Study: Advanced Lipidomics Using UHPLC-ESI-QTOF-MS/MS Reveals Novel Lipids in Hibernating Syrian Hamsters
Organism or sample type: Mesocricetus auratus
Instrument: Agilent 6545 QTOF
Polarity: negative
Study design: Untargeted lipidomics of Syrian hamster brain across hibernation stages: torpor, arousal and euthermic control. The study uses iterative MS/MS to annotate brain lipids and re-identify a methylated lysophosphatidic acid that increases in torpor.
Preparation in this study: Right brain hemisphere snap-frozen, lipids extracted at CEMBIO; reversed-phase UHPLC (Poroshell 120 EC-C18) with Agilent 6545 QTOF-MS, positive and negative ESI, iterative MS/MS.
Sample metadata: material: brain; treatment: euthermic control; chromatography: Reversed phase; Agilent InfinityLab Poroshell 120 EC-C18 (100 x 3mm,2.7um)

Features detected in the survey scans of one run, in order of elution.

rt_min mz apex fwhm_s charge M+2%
8.47 992.520 3.8e3 8 1 22
8.47 1074.524 2.7e3 9 1 17
8.47 790.534 1.4e3 14 1 -
8.47 167.975 1.4e3 30 - -
8.47 892.472 1.1e3 8 1 -
8.47 924.593 8.1e2 12 1 -
8.48 600.288 1.4e3 8 1 -
8.48 868.506 9.8e2 8 1 -
8.48 850.497 8.5e2 9 - -
8.48 160.934 8.2e2 26 - -
8.48 1494.031 7.7e2 7 1 59
8.48 516.301 7.3e2 18 - -
8.49 842.590 2.7e3 12 1 -
8.49 831.496 1.4e3 10 - -
8.49 855.514 1.1e3 9 - -
8.49 804.471 1.0e3 9 1 48
8.50 518.294 8.6e2 13 - -
8.51 787.555 2.9e3 9 1 19
8.51 948.593 1.0e3 14 1 -
8.51 950.510 9.3e2 8 - -
8.52 866.589 4.1e3 16 1 20
8.52 812.543 1.5e3 19 1 -
8.52 940.527 1.5e3 15 1 -
8.52 1022.530 9.2e2 13 - -
8.52 764.294 8.9e2 8 - -
8.52 786.275 7.7e2 10 - -
8.52 776.523 4.2e3 8 1 -
8.52 117.019 9.0e2 21 - -
8.53 858.525 2.9e3 16 1 20
8.53 889.641 1.1e3 6 - -
8.55 517.297 1.4e3 54 - -
8.57 1006.008 1.2e3 54 - -
8.57 157.086 7.2e2 24 - -
8.57 946.573 1.0e3 9 - -
8.57 1027.570 8.9e2 9 1 -
8.57 345.014 8.6e2 56 - -
8.58 102.974 9.0e2 38 - -
8.60 945.567 1.5e3 9 - -
8.60 551.013 7.3e2 20 - -
8.63 889.580 8.8e2 13 - -
8.64 521.274 2.0e3 62 - -
8.65 470.278 3.4e3 70 1 -
8.65 648.286 1.3e3 13 - -
8.65 776.579 8.0e2 10 1 -
8.65 812.291 7.8e2 10 - -
8.66 854.589 1.9e3 9 - -
8.66 1019.539 1.4e3 11 - -
8.66 938.536 1.1e3 11 - -
8.66 708.307 9.9e2 9 - -
8.66 918.595 9.7e2 7 1 -
8.66 626.304 9.2e2 10 - -
8.66 894.522 7.7e2 11 1 -
8.67 715.972 1.6e3 97 - -
8.67 730.289 9.4e2 12 - -
8.67 962.525 7.4e2 4 1 -
8.67 1100.538 1.5e3 11 - -
8.67 830.488 8.2e2 10 - -
8.68 1018.536 2.7e3 10 - -
8.68 672.496 1.3e3 10 1 -
8.69 936.533 5.8e3 10 1 -
8.69 842.611 1.7e3 6 - -
8.69 880.525 1.6e3 10 - -
8.69 855.591 9.4e2 11 - -
8.69 566.284 8.4e2 12 - -
8.70 451.328 1.2e3 235 - -
8.70 1101.542 1.0e3 10 1 -
8.70 962.528 8.1e2 8 - -
8.70 790.310 7.5e2 10 - -
8.70 870.508 7.5e2 13 - -
8.71 1034.790 1.4e3 7 1 29
8.71 1048.805 1.0e3 6 - -
8.72 827.601 5.1e3 7 - -
8.72 788.586 5.0e3 7 1 -
8.72 874.534 4.5e3 6 1 25
8.72 906.590 1.9e3 9 1 -
8.72 1516.117 1.7e3 5 1 52
8.72 862.516 1.3e3 8 1 -
8.72 857.514 1.3e3 13 - -
8.72 1070.594 1.0e3 9 - -
8.72 1068.774 1.0e3 7 1 -
8.72 843.612 9.1e2 7 - -
8.72 806.987 9.0e2 120 - -
8.72 881.527 8.8e2 12 - -
8.72 860.606 8.4e2 7 1 -
8.72 1020.774 1.6e3 5 1 -
8.72 187.097 1.3e3 32 - -
8.72 787.587 1.3e3 6 - -
8.72 482.298 1.0e3 43 - -
8.72 1054.759 9.8e2 6 1 -
8.72 1112.582 9.3e2 10 - -
8.72 804.548 9.2e2 8 - -
8.72 1082.790 7.4e2 6 1 -
8.72 900.573 7.3e2 7 - -
8.73 468.303 4.9e3 12 - -
8.73 468.282 4.3e3 12 - -
8.73 824.585 4.1e3 8 1 -
8.73 988.592 2.6e3 9 1 19
8.73 119.923 2.1e3 60 - -
8.73 740.522 1.6e3 9 1 -
8.73 822.511 1.5e3 8 1 102
8.73 870.645 1.3e3 8 1 -
8.73 826.547 1.3e3 8 1 -
8.73 768.580 1.3e3 8 1 33
8.73 178.944 8.9e2 9 - -
8.74 966.610 3.8e3 8 1 -
8.74 904.617 2.6e3 9 - -
8.74 443.259 1.4e3 77 - -
8.74 681.530 1.2e3 37 - -
8.74 1071.597 8.2e2 9 - -
8.75 813.569 1.4e3 11 1 -
8.77 115.920 1.7e3 61 - -
8.77 396.315 8.2e2 36 - -
8.77 846.525 2.2e3 8 1 26
8.77 905.621 1.5e3 9 - -
8.77 968.615 7.8e2 10 - -
8.78 1194.586 7.3e2 8 - -
8.79 830.526 1.9e3 10 1 -
8.79 156.942 1.0e3 34 - -
8.79 912.526 1.0e3 11 1 -
8.79 160.934 7.4e2 16 - -
8.82 997.012 1.3e3 103 - -
8.82 928.528 9.6e2 10 - -
8.82 856.527 9.9e2 3 - -
8.83 130.943 7.6e2 10 - -
8.84 228.938 8.6e2 8 - -
8.86 132.922 9.5e2 20 - -
8.87 697.490 7.6e2 12 - -
8.87 668.455 9.8e2 8 - -
8.87 669.457 9.7e2 8 - -
8.87 282.953 7.2e2 5 - -
8.88 805.518 5.8e3 8 1 -
8.88 887.521 2.4e3 7 - -
8.88 158.975 1.6e3 10 - -
8.88 820.776 1.1e3 10 1 -
8.88 616.430 1.1e3 7 1 94
8.88 704.273 7.6e2 8 1 -
8.89 1089.241 1.6e3 7 1 -
8.89 1050.524 1.5e3 7 1 -
8.89 622.270 1.4e3 8 - -
8.89 540.267 8.7e2 8 1 -
8.89 792.743 7.4e2 8 - -
8.90 1116.260 4.7e3 6 1 91
8.90 968.521 2.4e3 8 1 28
8.90 621.523 2.0e3 8 - -
8.90 1091.240 1.9e3 7 1 65
8.90 696.486 1.3e3 9 - -
8.91 886.518 4.7e3 8 - -
8.91 1120.260 2.0e3 7 1 -
8.91 728.521 9.2e2 12 1 -
8.91 807.495 9.1e2 8 1 -
8.91 253.217 8.3e2 43 - -
8.92 165.040 6.4e3 9 1 13
8.92 780.514 1.1e3 9 1 -
8.92 752.522 3.3e3 9 1 -
8.92 297.046 2.7e3 9 1 19
8.92 826.595 1.3e3 10 - -
8.93 600.288 8.5e2 7 - -
8.93 1453.108 7.6e2 5 1 -
8.94 149.009 2.8e3 10 - -
8.94 699.515 2.6e3 14 - -
8.94 830.503 1.4e3 4 1 30
8.95 225.160 3.6e3 236 - -
8.95 1199.625 1.0e3 5 - -
8.96 241.056 2.7e3 9 1 -
8.96 624.504 1.6e3 6 1 -
8.96 299.258 1.2e3 13 - -
8.96 848.583 9.5e2 8 - -
8.96 912.501 8.0e2 3 - -
8.97 698.512 6.3e3 13 - -
8.97 1117.623 2.1e3 8 1 26
8.97 811.593 1.9e3 7 - -
8.97 131.034 1.2e3 43 - -
8.97 1035.620 5.6e3 7 1 17
8.97 893.597 2.8e3 8 1 22
8.97 765.567 2.5e3 7 1 43
8.97 890.599 1.5e3 7 1 -
8.97 979.612 1.1e3 8 - -
8.97 853.567 7.2e2 9 - -
8.98 897.609 1.8e3 8 1 -
8.98 726.506 1.5e3 8 1 -
8.98 975.600 1.5e3 8 1 -
8.98 814.607 1.5e3 6 - -
8.98 715.575 9.5e2 9 - -
8.98 872.539 8.7e2 12 1 -
8.98 1061.613 8.0e2 7 1 -
8.99 815.606 5.0e3 7 1 12
8.99 775.547 3.7e3 10 1 -
8.99 644.502 1.4e3 7 1 -
8.99 847.569 1.1e3 8 - -
8.99 1520.209 1.0e3 5 1 46
8.99 1057.602 1.0e3 7 - -
8.99 843.590 7.9e2 8 - -
9.00 790.539 5.3e3 10 1 -
9.00 766.540 1.8e3 10 - -
9.00 174.953 9.0e2 14 - -
9.03 842.590 1.1e3 9 - -
9.03 237.081 7.7e2 23 - -
9.04 1523.171 1.9e3 7 1 45
9.04 850.534 1.4e3 14 - -
9.04 861.544 8.3e2 17 - -
